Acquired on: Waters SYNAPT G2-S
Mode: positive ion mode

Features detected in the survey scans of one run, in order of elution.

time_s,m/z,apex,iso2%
524,194.118,8.1e2,-
524,165.992,6.6e2,-
524,299.161,4.9e2,-
524,140.991,4.0e2,-
529,351.100,3.4e3,-
529,507.295,1.0e3,-
529,126.961,8.3e2,-
529,100.511,7.5e2,-
529,158.097,3.1e2,-
529,365.163,2.8e2,-
529,657.364,2.3e2,-
529,149.083,1.8e2,-
532,639.381,1.8e3,-
532,149.024,1.7e3,-
532,277.215,8.5e2,-
532,617.362,6.4e2,-
532,317.207,3.9e2,-
537,595.355,1.7e3,-
537,177.114,4.4e2,-
537,319.224,4.1e2,-
537,133.087,2.6e2,-
541,485.289,3.8e3,-
541,831.486,2.1e3,-
541,810.555,1.1e3,-
541,497.317,3.7e2,-
541,167.057,1.9e2,-
545,228.233,4.5e3,-
545,291.230,1.2e3,-
545,751.515,7.8e2,-
545,321.240,5.2e2,-
545,707.486,4.4e2,-
545,120.081,3.9e2,-
549,464.307,2.5e3,-
549,550.432,2.0e3,-
549,313.213,1.7e3,-
549,548.349,3.7e2,-
549,169.036,3.0e2,-
552,363.251,3.3e3,-
552,309.205,2.0e3,-
552,619.433,8.4e2,-
552,311.220,7.5e2,-
552,366.240,7.0e2,-
552,438.285,6.8e2,-
552,239.090,6.1e2,-
557,311.127,2.6e3,-
557,343.131,1.5e3,-
557,350.265,1.5e3,-
557,327.100,1.2e3,-
557,533.346,6.1e2,-
557,575.413,5.6e2,-
561,305.246,1.1e3,-
561,181.072,4.2e2,-
566,357.240,2.7e3,-
566,473.344,1.5e3,-
566,427.133,1.0e3,-
566,152.071,8.1e2,-
566,359.105,7.2e2,-
566,622.471,7.0e2,-
566,156.043,6.8e2,-
566,374.301,5.6e2,-
566,267.075,5.2e2,-
566,579.352,4.4e2,-
566,110.061,4.4e2,-
566,114.092,3.9e2,-
566,377.217,3.4e2,-
569,427.245,1.5e3,-
569,443.108,1.0e3,-
569,421.146,9.1e2,-
569,355.245,7.5e2,-
569,501.375,6.8e2,-
569,637.305,5.4e2,-
569,164.931,5.3e2,-
569,751.501,4.1e2,-
569,153.066,4.0e2,-
569,258.822,3.9e2,-
569,533.220,3.8e2,-
569,304.300,3.8e2,-
569,121.040,3.6e2,-
569,413.291,2.7e2,-
569,709.324,2.5e2,-
574,371.256,3.6e3,-
574,373.234,2.8e3,-
574,114.067,2.0e3,-
574,350.085,1.6e3,-
574,457.348,1.4e3,-
574,372.066,1.2e3,-
574,351.250,9.9e2,-
574,207.111,8.6e2,-
574,289.124,7.1e2,-
574,443.218,7.0e2,-
574,366.058,6.9e2,-
574,136.049,6.7e2,-
574,141.067,5.8e2,-
574,329.230,5.8e2,-
574,160.097,5.5e2,-
574,399.248,5.3e2,-
574,281.076,5.3e2,-
574,664.519,5.2e2,-
574,435.126,4.3e2,-
574,236.998,4.0e2,-
574,361.236,3.4e2,-
574,157.085,3.2e2,-
574,376.257,3.1e2,-
574,365.106,3.1e2,-
574,393.298,3.0e2,-
574,180.904,2.9e2,-
577,337.236,4.5e3,-
577,166.084,1.9e3,-
577,184.889,1.8e3,-
577,132.078,1.3e3,-
577,339.251,1.1e3,-
577,185.115,8.7e2,-
577,427.303,8.4e2,-
577,353.211,8.0e2,-
577,345.241,6.7e2,-
577,268.851,5.9e2,-
577,300.790,4.4e2,-
577,441.299,4.1e2,-
577,163.124,3.8e2,-
577,133.077,3.8e2,-
577,245.116,3.3e2,-
577,414.215,3.0e2,-
577,164.082,2.7e2,-
581,443.334,5.2e3,-
581,337.234,3.9e3,-
581,270.279,3.2e3,-
581,171.150,1.6e3,-
581,388.040,1.0e3,-
581,167.087,1.0e3,-
581,216.837,9.4e2,-
581,503.336,7.5e2,-
581,489.195,7.0e2,-
581,425.284,6.3e2,-
581,162.113,6.2e2,-
581,220.113,6.2e2,-
581,136.022,5.4e2,-
581,449.199,5.1e2,-
581,151.098,4.6e2,-
581,187.146,4.4e2,-
581,232.811,4.3e2,-
581,443.128,4.0e2,-
581,316.762,3.8e2,-
581,275.992,3.6e2,-
581,577.245,3.4e2,-
581,172.097,3.0e2,-
581,218.836,2.8e2,-
586,301.075,1.6e3,-
586,282.279,1.6e3,-
586,182.058,1.3e3,-
586,187.126,1.3e3,-
586,369.261,1.2e3,-
586,471.330,9.3e2,-
586,137.072,7.1e2,-
586,226.159,6.1e2,-
586,267.096,5.6e2,-
586,252.877,5.0e2,-
586,352.811,4.5e2,-
586,280.097,4.0e2,-
586,277.105,3.8e2,-
586,515.356,3.4e2,-
586,352.897,3.4e2,-
586,705.131,3.3e2,-
586,274.096,3.3e2,-
586,190.098,3.3e2,-
586,320.865,3.3e2,-
586,368.775,2.6e2,-
589,200.863,1.5e3,-
589,353.266,1.4e3,-
589,250.178,1.3e3,-
589,383.277,1.3e3,-
589,301.163,7.0e2,-
589,152.022,6.4e2,-
589,236.168,6.2e2,-
589,163.100,5.6e2,-
589,216.923,4.3e2,-
594,215.126,2.4e3,-
594,385.271,9.7e2,-
594,243.121,8.7e2,-
594,267.099,4.1e2,-
594,191.130,3.7e2,-
594,308.208,3.2e2,-
594,182.191,2.6e2,-
594,297.050,2.4e2,-
597,171.100,1.3e3,-
597,271.151,6.2e2,-
597,284.824,4.0e2,-
597,188.118,3.7e2,-
602,361.147,1.6e3,-
602,315.178,8.0e2,-
602,213.146,7.9e2,-
602,230.248,6.5e2,-
602,125.071,4.8e2,-
602,302.080,3.9e2,-
602,104.071,3.7e2,-
602,204.125,3.5e2,-
602,336.836,3.1e2,-
602,566.888,2.9e2,-
602,291.966,2.9e2,-
606,173.079,3.9e3,-
606,199.181,1.2e3,-
606,845.693,5.9e2,-
606,290.076,3.9e2,-
609,273.167,2.2e3,-
609,179.064,1.1e3,-
609,245.101,1.1e3,-
609,261.110,9.2e2,-
609,549.193,5.2e2,-
609,187.095,4.1e2,-
609,383.316,3.7e2,-
609,258.279,3.7e2,-
609,192.114,3.4e2,-
609,333.336,3.0e2,-
609,587.248,2.5e2,-
609,199.096,2.3e2,-
609,259.078,2.2e2,-
614,229.141,3.8e3,-
614,273.095,2.2e3,-
614,465.170,4.5e2,-
614,284.294,3.7e2,-
614,468.807,2.4e2,-
617,339.286,8.9e2,-
617,427.338,8.6e2,-
617,271.153,5.1e2,-
617,247.167,4.7e2,-
617,421.229,3.7e2,-
617,329.193,3.5e2,-
617,846.704,3.1e2,-
617,366.142,2.9e2,-
617,558.096,2.4e2,-
622,174.128,1.1e3,-
622,331.209,6.6e2,-
622,368.873,5.5e2,-
622,231.122,4.9e2,-
622,180.114,4.6e2,-
622,135.092,4.4e2,-
622,347.132,4.3e2,-
622,333.152,4.2e2,-
622,329.157,3.9e2,-
622,150.977,3.6e2,-
622,203.130,2.4e2,-
622,593.225,2.1e2,-
622,437.205,1.8e2,-
625,338.283,1.6e3,-
625,261.131,1.1e3,-
625,201.074,1.1e3,-
625,382.316,7.3e2,-
625,218.109,6.6e2,-
625,145.106,5.3e2,-
625,267.096,4.8e2,-
625,240.003,3.8e2,-
625,161.108,3.8e2,-
625,244.924,3.6e2,-
625,126.091,2.8e2,-
630,229.068,5.9e2,-
630,148.113,5.0e2,-
630,465.175,4.9e2,-
630,303.105,4.7e2,-
630,216.924,4.1e2,-
630,179.119,3.8e2,-
630,220.114,3.8e2,-
630,766.754,3.2e2,-
630,103.076,2.7e2,-
634,187.096,5.3e2,-
634,229.105,3.8e2,-
634,509.202,3.8e2,-
634,136.087,3.7e2,-
634,577.248,3.6e2,-
634,241.178,3.2e2,-
634,175.098,3.1e2,-
634,294.937,3.0e2,-
634,181.096,2.4e2,-
637,462.858,9.1e2,-
637,305.157,4.7e2,-
637,163.087,3.4e2,-
637,178.097,3.2e2,-
637,230.147,3.0e2,-
637,420.884,2.0e2,-
642,817.665,6.8e2,-
642,224.029,6.4e2,-
642,831.678,4.2e2,-
642,201.111,3.8e2,-
642,391.155,2.9e2,-
642,621.375,2.6e2,-
645,217.105,3.7e3,-
645,317.121,2.5e3,-
645,553.381,1.2e3,-
645,401.143,3.9e2,-
645,396.869,3.4e2,-
645,353.210,3.1e2,-
645,832.691,3.0e2,-
645,533.219,2.7e2,-
645,504.844,2.3e2,-
645,461.142,1.9e2,-
650,215.090,5.9e2,-
650,167.081,5.2e2,-
650,514.877,4.9e2,-
650,352.898,4.4e2,-
650,285.203,4.2e2,-
650,846.694,3.6e2,-
650,445.168,3.5e2,-
650,367.153,3.3e2,-
650,637.247,3.3e2,-
653,271.152,7.9e2,-
653,271.188,7.6e2,-
653,283.071,3.5e2,-
653,135.003,3.3e2,-
653,698.768,3.1e2,-
653,588.806,3.1e2,-
653,803.658,2.8e2,-
653,155.118,2.5e2,-
653,464.862,2.5e2,-
653,359.205,2.3e2,-
658,457.271,3.0e3,-
658,441.298,2.4e3,-
658,405.173,1.0e3,-
658,734.808,4.7e2,-
658,682.801,3.2e2,-
658,266.843,2.8e2,-
658,141.103,2.8e2,-
658,380.897,2.6e2,-
658,287.146,2.5e2,-
661,372.070,4.1e2,-
661,558.096,3.1e2,-
661,846.709,3.0e2,-
661,366.057,1.7e2,-
665,329.229,2.9e2,-
670,124.076,2.7e2,-
670,393.300,2.6e2,-
670,192.138,2.5e2,-
670,681.272,2.5e2,-
673,245.100,9.0e2,-
673,372.066,4.2e2,-
673,285.131,3.7e2,-
673,362.151,3.6e2,-
673,174.091,3.2e2,-
673,181.110,2.7e2,-
673,684.794,2.5e2,-
673,740.754,2.5e2,-
678,686.438,3.3e3,-
678,377.120,1.1e3,-
678,178.134,4.7e2,-
678,355.282,4.5e2,-
678,373.224,3.1e2,-
678,412.846,2.2e2,-
678,160.088,2.0e2,-
681,677.440,6.6e2,-
681,514.873,5.8e2,-
681,153.067,3.5e2,-
681,192.112,3.1e2,-
681,656.794,2.2e2,-
681,653.289,2.0e2,-
681,297.050,1.8e2,-
686,187.094,5.9e2,-
686,289.156,3.6e2,-
686,347.130,3.6e2,-
686,414.215,3.2e2,-
686,140.069,3.1e2,-
686,166.134,2.8e2,-
686,231.099,2.7e2,-
686,630.792,2.6e2,-
686,377.209,2.6e2,-
686,271.118,2.5e2,-
686,130.160,2.2e2,-
686,184.113,2.2e2,-
686,509.096,1.9e2,-
686,493.226,1.6e2,-
689,357.147,1.5e3,-
689,389.095,1.1e3,-
689,139.124,6.0e2,-
689,318.127,5.2e2,-
689,171.062,2.2e2,-
693,373.120,1.4e3,-
693,425.135,3.4e2,-
693,302.079,3.0e2,-
693,126.067,2.9e2,-
698,130.066,4.7e2,-
698,218.111,3.8e2,-
698,153.103,3.8e2,-
698,342.863,3.3e2,-
698,371.126,3.2e2,-
698,164.107,3.0e2,-
698,444.243,2.3e2,-
698,493.120,2.2e2,-
698,193.147,1.8e2,-
701,779.149,1.2e3,50
701,257.136,9.5e2,-
701,166.085,9.1e2,-
701,167.118,3.8e2,-
701,698.776,3.5e2,-
701,630.785,3.1e2,-
701,350.256,3.1e2,-
701,414.267,2.5e2,-
701,118.066,2.3e2,-
701,479.843,2.2e2,-
701,191.117,2.0e2,-
706,255.121,4.1e2,-
706,611.189,3.5e2,-
706,167.081,3.5e2,-
706,172.113,3.3e2,-
706,230.139,3.0e2,-
